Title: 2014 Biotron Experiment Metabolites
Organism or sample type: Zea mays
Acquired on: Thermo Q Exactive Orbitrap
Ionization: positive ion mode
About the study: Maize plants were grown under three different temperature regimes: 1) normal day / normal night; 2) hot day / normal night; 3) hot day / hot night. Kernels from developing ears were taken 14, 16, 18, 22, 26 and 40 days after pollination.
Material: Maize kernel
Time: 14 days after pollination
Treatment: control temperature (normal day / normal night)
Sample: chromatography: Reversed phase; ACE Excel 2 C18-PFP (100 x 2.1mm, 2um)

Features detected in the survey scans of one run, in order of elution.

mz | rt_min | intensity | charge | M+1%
139.0757 | 0.84 | 1.3e5 | - | -
139.5316 | 0.85 | 1.4e6 | - | -
290.0761 | 0.85 | 1.1e6 | - | -
79.0188 | 0.85 | 5.1e5 | - | -
416.1771 | 0.85 | 4.8e5 | - | -
142.0271 | 0.85 | 3.5e5 | - | -
141.9592 | 0.85 | 3.4e5 | - | -
159.9695 | 0.85 | 3.3e5 | - | -
284.0803 | 0.85 | 3.3e5 | - | -
403.1650 | 0.85 | 3.2e5 | - | -
206.9462 | 0.85 | 2.7e5 | - | -
267.0739 | 0.85 | 2.5e5 | - | -
145.0696 | 0.85 | 1.5e5 | - | -
148.9762 | 0.85 | 1.5e5 | - | -
266.0658 | 0.85 | 5.1e5 | - | -
239.0701 | 0.85 | 2.2e5 | - | -
225.0353 | 0.85 | 1.9e5 | - | -
497.0591 | 0.85 | 1.1e5 | - | -
200.0448 | 0.86 | 1.3e6 | 2 | 15
323.0745 | 0.86 | 7.8e5 | - | -
261.0012 | 0.86 | 7.2e5 | - | -
262.1041 | 0.86 | 4.6e5 | - | -
245.0276 | 0.86 | 2.0e5 | - | -
285.1196 | 0.86 | 1.8e5 | - | -
358.1129 | 0.86 | 1.3e5 | - | -
513.1228 | 0.86 | 1.1e5 | - | -
166.0868 | 0.86 | 1.2e6 | - | -
90.5267 | 0.86 | 7.6e5 | - | -
455.1166 | 0.86 | 7.5e5 | - | -
130.5265 | 0.86 | 7.4e5 | - | -
291.1304 | 0.86 | 6.3e5 | - | -
148.0412 | 0.86 | 4.6e5 | - | -
151.0394 | 0.86 | 4.1e5 | - | -
240.0718 | 0.86 | 4.0e5 | - | -
263.0171 | 0.86 | 3.9e5 | - | -
439.1436 | 0.86 | 3.7e5 | - | -
159.0516 | 0.86 | 3.7e5 | - | -
128.0237 | 0.86 | 2.1e5 | - | -
136.9537 | 0.86 | 2.1e5 | - | -
131.5341 | 0.86 | 1.3e5 | - | -
139.9826 | 0.86 | 1.3e5 | - | -
82.0273 | 0.86 | 1.2e5 | - | -
279.1195 | 0.86 | 1.2e5 | - | -
235.0927 | 0.87 | 9.9e5 | - | -
404.0260 | 0.87 | 9.0e5 | - | -
281.0714 | 0.87 | 7.8e5 | - | -
178.0717 | 0.87 | 3.3e5 | - | -
111.0560 | 0.87 | 1.8e5 | - | -
177.0874 | 0.87 | 1.8e5 | - | -
188.0922 | 0.87 | 1.5e5 | - | -
147.0576 | 0.87 | 1.5e5 | - | -
177.1237 | 0.87 | 1.2e5 | - | -
101.0356 | 0.87 | 1.2e5 | - | -
200.0766 | 0.87 | 8.9e5 | - | -
525.1676 | 0.87 | 3.3e5 | - | -
322.1333 | 0.87 | 1.8e5 | - | -
566.0792 | 0.87 | 1.7e5 | - | -
75.0450 | 0.87 | 1.4e5 | - | -
418.1572 | 0.88 | 1.2e6 | - | -
168.9901 | 0.88 | 1.0e6 | - | -
298.0974 | 0.88 | 9.5e5 | 1 | 18
475.1791 | 0.88 | 6.8e5 | - | -
310.1140 | 0.88 | 6.3e5 | - | -
115.0873 | 0.88 | 6.2e5 | - | -
255.1081 | 0.88 | 5.1e5 | - | -
101.0242 | 0.88 | 4.2e5 | - | -
344.1561 | 0.88 | 4.2e5 | - | -
293.0639 | 0.88 | 4.1e5 | - | -
132.1138 | 0.88 | 4.0e5 | - | -
441.1007 | 0.88 | 3.8e5 | - | -
191.1029 | 0.88 | 3.4e5 | - | -
404.1771 | 0.88 | 3.2e5 | - | -
314.1083 | 0.88 | 3.2e5 | - | -
238.0924 | 0.88 | 3.1e5 | - | -
296.0981 | 0.88 | 2.0e5 | - | -
103.0625 | 0.88 | 2.0e5 | - | -
306.1189 | 0.88 | 1.6e5 | - | -
347.0953 | 0.89 | 1.8e6 | 1 | 13
307.1032 | 0.89 | 1.7e6 | 1 | 15
504.1938 | 0.89 | 1.7e6 | 1 | 39
521.1668 | 0.89 | 1.2e6 | - | -
253.0711 | 0.89 | 1.2e6 | 1 | 16
414.1612 | 0.89 | 1.2e6 | - | -
117.0684 | 0.89 | 1.1e6 | - | -
509.1485 | 0.89 | 1.1e6 | - | -
182.0488 | 0.89 | 1.0e6 | - | -
247.0818 | 0.89 | 1.0e6 | - | -
162.0765 | 0.89 | 1.0e6 | - | -
186.0768 | 0.89 | 9.1e5 | - | -
525.1222 | 0.89 | 8.5e5 | - | -
112.0511 | 0.89 | 8.3e5 | - | -
487.1663 | 0.89 | 7.9e5 | - | -
223.0606 | 0.89 | 7.9e5 | - | -
476.1982 | 0.89 | 7.6e5 | - | -
594.2244 | 0.89 | 7.3e5 | - | -
472.1673 | 0.89 | 7.1e5 | - | -
81.0344 | 0.89 | 5.9e5 | - | -
241.0714 | 0.89 | 5.5e5 | - | -
423.0911 | 0.89 | 5.5e5 | - | -
489.1943 | 0.89 | 5.4e5 | - | -
384.1507 | 0.89 | 5.4e5 | - | -
282.1192 | 0.89 | 5.1e5 | - | -
266.1243 | 0.89 | 4.8e5 | - | -
684.2569 | 0.89 | 4.3e5 | - | -
705.1865 | 0.89 | 4.1e5 | - | -
73.0294 | 0.89 | 4.0e5 | - | -
370.1714 | 0.89 | 4.0e5 | - | -
199.0603 | 0.89 | 3.9e5 | - | -
251.0765 | 0.89 | 3.9e5 | - | -
192.1237 | 0.89 | 3.6e5 | - | -
430.1566 | 0.89 | 3.6e5 | - | -
638.2148 | 0.89 | 3.5e5 | - | -
193.0503 | 0.89 | 3.4e5 | - | -
140.9949 | 0.89 | 3.1e5 | - | -
130.0583 | 0.89 | 3.1e5 | - | -
110.0606 | 0.89 | 3.1e5 | - | -
123.5949 | 0.89 | 3.0e5 | - | -
150.9796 | 0.89 | 3.0e5 | - | -
143.0821 | 0.89 | 3.0e5 | - | -
162.0225 | 0.89 | 2.9e5 | - | -
181.0499 | 0.89 | 2.8e5 | - | -
266.1604 | 0.89 | 2.5e5 | - | -
93.0554 | 0.89 | 2.4e5 | - | -
136.0623 | 0.89 | 2.3e5 | - | -
91.0399 | 0.89 | 2.3e5 | - | -
218.1139 | 0.89 | 2.3e5 | - | -
157.0500 | 0.89 | 2.2e5 | - | -
245.1140 | 0.89 | 2.0e5 | - | -
217.0712 | 0.89 | 1.8e5 | - | -
235.0606 | 0.89 | 1.7e5 | - | -
249.1088 | 0.89 | 1.6e5 | - | -
280.1032 | 0.89 | 1.5e5 | - | -
444.1724 | 0.89 | 1.4e5 | - | -
188.1762 | 0.89 | 1.4e5 | - | -
203.1510 | 0.89 | 1.8e6 | 1 | 13
159.0657 | 0.89 | 1.6e6 | - | -
235.1295 | 0.89 | 1.1e6 | - | -
187.1082 | 0.89 | 8.5e5 | - | -
652.2313 | 0.89 | 8.0e5 | 1 | 28
101.0605 | 0.89 | 7.9e5 | - | -
689.2135 | 0.89 | 6.3e5 | 1 | 34
193.0714 | 0.89 | 5.6e5 | - | -
229.0713 | 0.89 | 5.4e5 | - | -
177.0762 | 0.89 | 4.9e5 | - | -
211.0607 | 0.89 | 3.9e5 | - | -
231.1347 | 0.89 | 3.8e5 | - | -
190.1191 | 0.89 | 3.3e5 | - | -
590.0903 | 0.89 | 3.2e5 | - | -
100.0400 | 0.89 | 3.0e5 | - | -
139.0395 | 0.89 | 2.9e5 | - | -
241.1548 | 0.89 | 2.7e5 | - | -
505.1782 | 0.89 | 2.7e5 | - | -
610.2205 | 0.89 | 2.6e5 | - | -
157.0613 | 0.89 | 2.6e5 | - | -
374.1664 | 0.89 | 2.5e5 | - | -
194.0489 | 0.89 | 2.4e5 | - | -
142.0869 | 0.89 | 2.3e5 | - | -
123.0448 | 0.89 | 2.2e5 | - | -
160.0974 | 0.89 | 2.1e5 | - | -
139.0525 | 0.89 | 2.1e5 | - | -
503.2100 | 0.89 | 1.9e5 | - | -
125.0602 | 0.89 | 1.9e5 | - | -
489.1156 | 0.89 | 1.8e5 | - | -
158.0815 | 0.89 | 1.7e5 | - | -
206.1030 | 0.89 | 1.7e5 | - | -
71.0501 | 0.89 | 1.6e5 | - | -
295.1033 | 0.89 | 1.6e5 | - | -
224.0772 | 0.89 | 1.4e5 | - | -
111.0447 | 0.90 | 1.3e6 | - | -
141.0550 | 0.90 | 7.6e5 | - | -
104.0805 | 0.90 | 7.0e5 | - | -
133.0501 | 0.90 | 5.4e5 | - | -
113.0007 | 0.90 | 3.0e5 | - | -
176.0115 | 0.90 | 2.9e5 | - | -
419.1603 | 0.90 | 2.2e5 | - | -
119.0710 | 0.90 | 2.2e5 | - | -
174.0767 | 0.90 | 2.2e5 | - | -
98.0608 | 0.90 | 2.1e5 | - | -
169.0501 | 0.90 | 1.8e5 | - | -
280.0857 | 0.90 | 1.7e5 | - | -
154.0270 | 0.90 | 1.4e5 | - | -
242.0876 | 0.90 | 1.3e5 | - | -
210.0975 | 0.90 | 1.2e5 | - | -
126.0553 | 0.90 | 2.8e5 | - | -
176.0923 | 0.90 | 1.4e5 | - | -
243.0268 | 0.91 | 1.3e6 | 1 | 9
104.1193 | 0.91 | 7.4e5 | - | -
279.0476 | 0.91 | 7.1e5 | - | -
173.0212 | 0.91 | 5.9e5 | - | -
128.0711 | 0.91 | 5.7e5 | - | -
113.0602 | 0.91 | 5.2e5 | - | -
114.0555 | 0.91 | 3.4e5 | - | -
143.0346 | 0.91 | 3.0e5 | - | -
136.0430 | 0.91 | 3.0e5 | - | -
702.2684 | 0.91 | 2.2e5 | - | -
224.0591 | 0.91 | 2.2e5 | - | -
666.1772 | 0.91 | 2.0e5 | - | -
140.0711 | 0.91 | 2.0e5 | - | -
443.1246 | 0.91 | 1.6e5 | - | -
141.0660 | 0.91 | 1.6e5 | - | -
614.1828 | 0.91 | 1.6e5 | - | -
286.1139 | 0.91 | 1.6e5 | - | -
368.1131 | 0.91 | 1.5e5 | - | -
603.1538 | 0.91 | 1.0e5 | - | -
187.0003 | 0.91 | 1.2e6 | - | -
225.0161 | 0.91 | 9.9e5 | - | -
119.0166 | 0.91 | 8.3e5 | - | -
207.0059 | 0.91 | 6.5e5 | - | -
124.0397 | 0.91 | 3.1e5 | - | -
112.0399 | 0.91 | 2.2e5 | - | -
115.0507 | 0.91 | 1.8e5 | - | -
100.0764 | 0.91 | 1.7e5 | - | -
185.0908 | 0.91 | 1.5e5 | - | -
132.0545 | 0.91 | 1.2e5 | - | -
386.1665 | 0.91 | 1.1e5 | - | -
153.0550 | 0.91 | 1.0e5 | - | -
188.0667 | 0.92 | 1.8e5 | - | -
783.2178 | 0.92 | 1.6e5 | - | -
696.2254 | 0.92 | 1.5e5 | 2 | 69
526.1675 | 0.92 | 1.4e5 | - | -
90.0465 | 0.92 | 1.1e5 | - | -
157.0864 | 0.92 | 1.0e5 | - | -
408.0894 | 0.92 | 1.7e5 | - | -
140.0708 | 0.92 | 1.6e5 | - | -
294.0033 | 0.92 | 1.5e5 | - | -
326.1274 | 0.92 | 1.4e5 | - | -
350.0846 | 0.92 | 1.1e5 | - | -
219.0976 | 0.93 | 1.4e5 | - | -
296.0434 | 0.93 | 1.3e5 | - | -
173.9849 | 0.93 | 1.0e5 | - | -
283.0187 | 0.93 | 1.3e5 | - | -
115.0760 | 0.94 | 3.4e5 | - | -
263.0873 | 0.94 | 2.5e5 | - | -
273.0813 | 0.94 | 2.4e5 | 2 | 33
140.5390 | 0.94 | 2.0e5 | - | -
265.0226 | 0.94 | 1.9e5 | - | -
86.0263 | 0.94 | 1.8e5 | - | -
104.0349 | 0.94 | 1.7e5 | - | -
141.0913 | 0.94 | 1.6e5 | - | -
580.1538 | 0.94 | 1.3e5 | - | -
190.1380 | 0.94 | 1.2e5 | - | -
257.0607 | 0.94 | 1.2e5 | - | -
495.0196 | 0.94 | 1.1e5 | - | -
238.0376 | 0.94 | 9.4e5 | - | -
221.1859 | 0.94 | 3.3e5 | - | -
170.0424 | 0.94 | 1.2e5 | - | -
142.0501 | 0.94 | 1.2e5 | - | -
139.5310 | 0.95 | 1.2e6 | - | -
335.0945 | 0.95 | 4.5e5 | - | -
525.1667 | 0.95 | 3.9e5 | 2 | 72
453.1365 | 0.95 | 2.8e5 | - | -
460.1664 | 0.95 | 2.6e5 | - | -
116.9863 | 0.95 | 2.4e5 | - | -
201.0519 | 0.95 | 2.0e5 | - | -
143.0705 | 0.95 | 1.8e5 | - | -
82.0272 | 0.95 | 1.7e5 | - | -
114.0303 | 0.95 | 1.5e5 | - | -
518.1501 | 0.95 | 1.4e5 | - | -
146.5390 | 0.95 | 1.4e5 | - | -
129.0305 | 0.95 | 1.4e5 | - | -
125.0966 | 0.95 | 1.3e5 | - | -
821.1600 | 0.95 | 1.2e5 | - | -
131.5337 | 0.95 | 1.1e5 | - | -
625.1341 | 0.95 | 9.8e4 | - | -
192.0322 | 0.95 | 4.2e5 | - | -
119.0819 | 0.95 | 2.5e5 | - | -
148.5365 | 0.95 | 2.1e5 | - | -
148.0404 | 0.95 | 2.0e5 | - | -
112.0763 | 0.95 | 1.8e5 | - | -
116.0850 | 0.95 | 1.5e5 | - | -
173.0288 | 0.95 | 1.4e5 | - | -
113.0463 | 0.95 | 1.4e5 | - | -
163.9767 | 0.95 | 1.3e5 | - | -
128.0233 | 0.95 | 1.2e5 | - | -
281.5719 | 0.96 | 4.8e5 | - | -
159.0653 | 0.96 | 4.6e5 | - | -
289.0564 | 0.96 | 3.8e5 | 2 | 25
182.0291 | 0.96 | 2.2e5 | - | -
876.2746 | 0.96 | 1.4e5 | - | -
240.0270 | 0.96 | 1.4e5 | - | -
182.0336 | 0.96 | 1.2e5 | - | -
331.1423 | 0.96 | 1.2e5 | - | -
704.7148 | 0.96 | 8.1e5 | 1 | 17
282.0785 | 0.96 | 3.6e5 | - | -
207.0522 | 0.96 | 3.0e5 | - | -
130.5259 | 0.96 | 2.7e5 | - | -
134.9965 | 0.96 | 2.4e5 | - | -
354.6099 | 0.96 | 2.2e5 | - | -
95.0315 | 0.96 | 1.6e5 | - | -
535.1511 | 0.96 | 1.5e5 | - | -
385.0925 | 0.97 | 3.3e5 | - | -
141.0139 | 0.97 | 2.1e5 | - | -
201.0466 | 0.97 | 1.3e5 | - | -
709.2275 | 0.97 | 1.2e5 | - | -
157.1226 | 0.97 | 1.1e5 | - | -
405.0508 | 0.98 | 3.2e5 | - | -
712.1999 | 0.98 | 3.1e5 | 2 | 52
875.7744 | 0.98 | 2.8e5 | - | -
542.1426 | 0.98 | 2.8e5 | - | -
150.9689 | 0.98 | 2.1e5 | - | -
225.0348 | 0.98 | 1.9e5 | - | -
132.9586 | 0.98 | 1.8e5 | - | -
139.0757 | 0.98 | 1.2e5 | - | -
523.2054 | 0.98 | 1.0e5 | - | -
405.0980 | 0.98 | 2.5e5 | - | -
452.1279 | 0.98 | 1.1e5 | - | -
355.1087 | 0.99 | 1.1e5 | - | -
113.0967 | 0.99 | 1.0e5 | - | -
243.0454 | 0.99 | 2.2e5 | - | -
549.0932 | 1.00 | 2.3e5 | - | -
104.1354 | 1.00 | 5.3e5 | - | -
875.2709 | 1.00 | 2.9e5 | - | -
365.0865 | 1.00 | 2.7e5 | - | -
191.5406 | 1.00 | 1.6e5 | - | -
360.1321 | 1.00 | 1.5e5 | - | -
212.5547 | 1.00 | 1.1e5 | - | -
533.6585 | 1.01 | 1.7e6 | 2 | 41
704.2137 | 1.01 | 1.5e6 | 1 | 24
707.2237 | 1.01 | 1.4e6 | 1 | 28
387.0405 | 1.01 | 8.6e5 | - | -
541.1410 | 1.01 | 7.9e5 | 2 | 47
367.0813 | 1.01 | 2.7e5 | - | -
369.0295 | 1.01 | 2.3e5 | - | -
203.5636 | 1.01 | 1.7e5 | - | -
567.1044 | 1.01 | 1.5e5 | - | -
567.1520 | 1.01 | 1.3e5 | - | -
713.2012 | 1.01 | 1.2e5 | 2 | 57
542.6449 | 1.01 | 9.9e4 | - | -
387.0875 | 1.01 | 4.3e5 | - | -
203.2233 | 1.01 | 2.0e5 | - | -
386.0438 | 1.01 | 1.0e5 | - | -
104.0801 | 1.02 | 4.6e5 | - | -
354.1087 | 1.02 | 4.2e5 | - | -
162.0075 | 1.02 | 1.8e5 | - | -
502.1533 | 1.02 | 1.2e5 | - | -
191.0387 | 1.02 | 1.2e6 | - | -
160.0371 | 1.02 | 6.4e5 | - | -
396.0347 | 1.02 | 3.5e5 | 1 | 30
172.9773 | 1.02 | 2.8e5 | - | -
159.0132 | 1.02 | 2.2e5 | - | -
220.5388 | 1.02 | 2.1e5 | - | -
738.1514 | 1.02 | 1.4e5 | - | -
202.0407 | 1.02 | 1.2e5 | - | -
370.0833 | 1.03 | 1.1e6 | 2 | 28
220.5574 | 1.03 | 7.3e5 | 2 | 18
219.5382 | 1.03 | 5.5e5 | 2 | 22
427.0760 | 1.03 | 4.2e5 | 1 | 16
275.9929 | 1.03 | 3.3e5 | - | -
371.0839 | 1.03 | 2.6e5 | 2 | 29
443.0480 | 1.03 | 2.5e5 | - | -
172.9927 | 1.03 | 2.0e5 | - | -
388.0429 | 1.03 | 1.6e5 | - | -
113.0195 | 1.03 | 1.6e5 | - | -
739.1588 | 1.03 | 1.5e5 | - | -
208.0304 | 1.03 | 1.3e5 | - | -
192.0555 | 1.03 | 2.5e5 | - | -
168.0137 | 1.03 | 2.0e5 | - | -
209.0496 | 1.03 | 1.9e5 | - | -
407.0462 | 1.03 | 1.1e5 | - | -
411.0980 | 1.03 | 1.0e5 | - | -
144.9979 | 1.04 | 2.2e5 | - | -
199.0253 | 1.04 | 1.8e5 | - | -
105.1138 | 1.04 | 1.6e5 | - | -
104.1192 | 1.05 | 4.2e5 | - | -
149.9613 | 1.05 | 1.4e5 | - | -
116.0679 | 1.05 | 1.4e5 | - | -
364.0934 | 1.07 | 1.7e5 | - | -
99.0560 | 1.07 | 5.0e5 | - | -
339.0511 | 1.07 | 2.5e5 | - | -
217.0686 | 1.07 | 1.7e5 | - | -
140.0710 | 1.07 | 1.4e5 | - | -
857.2107 | 1.07 | 1.3e5 | - | -
533.0667 | 1.07 | 1.2e5 | - | -
96.0451 | 1.07 | 1.1e5 | - | -
499.1158 | 1.08 | 1.6e5 | - | -
159.0660 | 1.08 | 1.2e5 | - | -
140.0596 | 1.08 | 1.0e5 | - | -
530.0576 | 1.09 | 1.2e5 | - | -
515.0924 | 1.09 | 6.6e5 | 1 | 21
250.0613 | 1.09 | 1.0e5 | - | -
127.1121 | 1.09 | 9.9e4 | - | -
368.0042 | 1.10 | 1.5e5 | - | -
146.0453 | 1.10 | 1.5e5 | - | -
280.0853 | 1.10 | 1.1e5 | - | -
159.0156 | 1.10 | 9.8e4 | - | -
125.0238 | 1.11 | 4.8e5 | - | -
143.0344 | 1.11 | 1.9e5 | - | -
521.0625 | 1.11 | 1.8e5 | - | -
266.1240 | 1.11 | 1.2e5 | - | -
532.0695 | 1.11 | 1.1e5 | - | -
158.1656 | 1.11 | 3.4e5 | - | -
124.0397 | 1.11 | 2.7e5 | - | -
172.9851 | 1.11 | 2.6e5 | - | -
521.1101 | 1.11 | 2.0e5 | - | -
325.0616 | 1.12 | 2.9e5 | - | -
163.0082 | 1.12 | 1.1e5 | - | -
443.1241 | 1.12 | 1.1e5 | - | -
242.9983 | 1.12 | 1.1e5 | - | -
258.5517 | 1.12 | 1.5e6 | 1 | 4
531.0651 | 1.12 | 5.2e5 | - | -
